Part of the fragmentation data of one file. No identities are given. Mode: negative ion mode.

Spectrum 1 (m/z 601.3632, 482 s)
(601.3632,100.0)

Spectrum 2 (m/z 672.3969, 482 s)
(671.3934,100.0)
(672.3970,40.3)

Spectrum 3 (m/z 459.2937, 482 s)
(373.1840,5.4)
(459.2941,100.0)

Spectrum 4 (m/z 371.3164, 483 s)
(371.3164,100.0)

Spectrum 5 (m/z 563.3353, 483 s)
(563.3353,100.0)

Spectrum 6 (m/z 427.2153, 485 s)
(115.9208,100.0)

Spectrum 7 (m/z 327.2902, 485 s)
(327.2903,100.0)

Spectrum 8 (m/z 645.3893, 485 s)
(96.9601,13.2)
(645.3877,100.0)

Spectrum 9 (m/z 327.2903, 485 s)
(281.2851,29.2)
(327.2906,100.0)

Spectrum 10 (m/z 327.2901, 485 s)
(281.2850,23.2)
(327.2906,100.0)

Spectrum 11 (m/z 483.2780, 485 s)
(483.2778,100.0)

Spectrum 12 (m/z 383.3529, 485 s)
(337.3475,1.9)
(383.3532,100.0)
